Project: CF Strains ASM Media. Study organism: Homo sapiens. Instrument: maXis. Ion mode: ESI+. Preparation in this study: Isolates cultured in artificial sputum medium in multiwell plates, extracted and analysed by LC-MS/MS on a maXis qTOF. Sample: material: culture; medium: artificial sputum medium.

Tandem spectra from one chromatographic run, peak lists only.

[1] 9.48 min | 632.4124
# mass  rel. int.
632.410  100
630.402  16
573.393  10
572.390  18
520.289  7
516.332  8
492.396  7
460.268  12
457.294  10
360.027  7
309.151  9
308.146  18
308.107  8
293.172  15
293.071  7
290.141  10
288.904  6
288.202  6
285.146  6
284.150  6
263.145  7
251.093  8
244.136  12
234.149  14
224.157  7
216.141  7
212.100  6
211.096  14
209.081  10
199.116  6
188.138  6
169.086  7
169.050  7
137.062  6
124.047  6
87.043  13

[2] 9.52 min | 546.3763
# mass  rel. int.
546.373  100
544.502  13
544.357  31
543.371  13
491.306  14
489.324  15
471.860  14
438.206  13
437.211  17
434.247  17
377.205  16
376.187  17
319.227  13
318.195  13
291.206  13
282.346  13
278.269  13
269.228  12
256.152  13
227.086  14
225.077  13
219.114  15
217.173  12
216.936  12
211.082  13
191.083  17
185.080  18
183.069  48
174.088  13
165.090  12
163.074  13
137.059  12
123.057  14
119.959  12
99.044  12
77.929  12

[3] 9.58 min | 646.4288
# mass  rel. int.
646.428  100
644.407  12
587.409  7
586.410  16
569.871  4
568.287  4
535.300  4
534.302  10
475.304  6
474.280  9
403.203  6
392.383  4
362.160  5
292.154  7
283.117  7
282.276  4
281.159  8
281.131  4
280.153  12
278.140  5
265.264  5
265.104  6
264.267  11
262.142  8
260.163  14
252.270  5
241.105  7
235.157  8
234.148  13
223.095  5
216.139  4
207.067  5
205.087  7
195.110  4
132.105  4
108.002  4

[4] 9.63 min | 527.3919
# mass  rel. int.
527.392  100
525.295  5
502.334  5
493.326  5
463.165  4
370.106  5
345.164  4
342.179  5
332.293  6
326.273  4
311.290  4
285.014  5
283.263  5
269.296  4
264.125  5
261.177  5
260.157  4
246.125  6
242.109  6
227.092  5
226.260  4
207.210  4
201.168  6
201.075  5
195.080  4
185.153  5
184.066  6
183.066  5
176.140  4
165.057  10
153.090  6
149.066  6
142.942  4
125.096  5
122.097  5
117.093  5

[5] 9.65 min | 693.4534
# mass  rel. int.
693.454  100
691.507  25
691.446  11
690.562  15
690.444  14
657.708  9
583.389  12
580.335  11
577.514  10
552.504  14
551.500  27
549.479  13
530.099  9
505.354  25
484.422  10
457.318  9
438.220  10
400.254  9
367.319  29
349.167  9
348.199  9
314.274  13
311.293  9
308.145  10
264.271  17
249.115  9
242.288  13
239.242  13
238.225  9
227.131  27
224.171  10
184.074  18
176.134  9
120.967  10
115.078  10
81.075  10

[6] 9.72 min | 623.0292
# mass  rel. int.
623.030  58
621.434  22
621.382  16
619.443  14
619.359  14
602.006  17
558.018  24
540.007  74
477.988  32
475.992  17
457.981  16
415.968  15
393.967  18
358.218  14
353.949  14
335.194  27
318.187  15
299.170  17
298.164  41
290.011  24
283.282  18
282.286  15
280.154  50
278.147  23
265.276  28
264.268  100
262.138  19
247.937  14
236.133  13
235.130  22
234.153  15
215.197  13
157.145  15
125.994  19
114.095  13
95.088  13

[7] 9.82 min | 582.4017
# mass  rel. int.
582.402  100
487.324  6
485.343  5
470.289  5
447.296  5
430.285  5
428.354  5
427.307  5
414.273  8
413.263  12
371.231  5
370.258  7
359.253  5
347.270  8
331.211  5
313.197  5
296.189  6
289.232  7
288.196  5
284.692  6
267.092  5
265.272  7
264.270  8
231.196  11
215.152  5
214.151  5
192.108  5
188.845  5
185.137  9
175.132  8
174.154  5
173.154  7
163.147  6
117.096  10
115.111  9

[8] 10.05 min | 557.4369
# mass  rel. int.
557.437  100
555.472  3
555.370  4
554.395  5
534.235  3
500.469  4
495.351  3
488.315  3
487.406  4
481.299  3
476.987  3
467.273  4
458.314  3
457.268  4
429.282  4
428.334  3
359.009  4
325.301  4
309.675  4
305.075  5
285.300  5
281.258  5
279.281  3
277.216  5
274.182  4
265.267  4
264.267  7
263.279  6
253.113  4
237.110  4
206.107  4
190.189  4
140.088  3
125.136  3
124.096  5
115.089  4

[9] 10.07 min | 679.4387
# mass  rel. int.
679.436  100
677.421  45
637.424  9
619.449  11
619.413  10
618.446  9
617.397  14
596.425  9
577.461  9
565.301  15
563.370  12
506.295  10
422.287  12
362.150  9
338.160  13
334.170  9
313.190  9
287.203  9
278.249  10
270.171  9
266.103  12
266.057  10
260.166  9
258.104  15
239.091  70
237.856  10
237.075  19
233.177  9
219.090  9
203.121  11
193.087  13
189.126  9
177.093  9
176.097  10
175.127  9
56.953  10

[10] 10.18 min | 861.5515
# mass  rel. int.
861.550  74
859.560  12
859.519  17
858.532  31
804.533  11
801.238  11
800.520  19
733.415  12
721.481  12
690.970  11
689.403  11
675.358  24
637.326  17
620.296  13
619.294  15
606.556  11
581.243  22
564.240  15
564.228  15
563.226  24
537.299  11
528.298  11
527.299  56
487.279  12
472.239  22
471.239  53
434.269  11
416.181  14
415.176  100
378.188  13
361.181  12
358.207  11
348.169  11
283.015  11
227.023  11
204.114  12

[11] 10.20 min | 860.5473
# mass  rel. int.
860.554  100
858.594  8
858.539  29
857.551  12
800.515  13
786.469  8
778.545  9
751.365  9
649.481  16
616.594  8
527.304  20
472.234  8
471.236  15
453.293  8
444.328  9
434.258  16
422.258  8
415.172  10
409.216  10
402.191  10
378.192  12
375.253  8
369.384  10
322.104  9
306.984  8
305.977  11
305.175  9
286.002  8
283.026  9
274.011  9
219.185  9
197.073  11
184.071  9
175.136  9
167.053  9
89.059  8

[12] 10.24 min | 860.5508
# mass  rel. int.
860.549  100
858.613  16
858.518  28
857.585  15
856.567  29
804.523  13
801.531  23
800.526  17
798.513  14
748.442  13
737.583  12
691.443  22
676.646  14
663.456  13
649.411  13
569.061  17
551.180  13
481.103  14
477.326  22
441.291  13
435.257  13
414.125  13
407.204  13
378.188  12
378.150  13
364.290  13
316.156  16
307.988  13
305.984  23
286.184  13
283.995  15
283.023  18
279.175  13
215.171  13
127.043  13
79.032  14
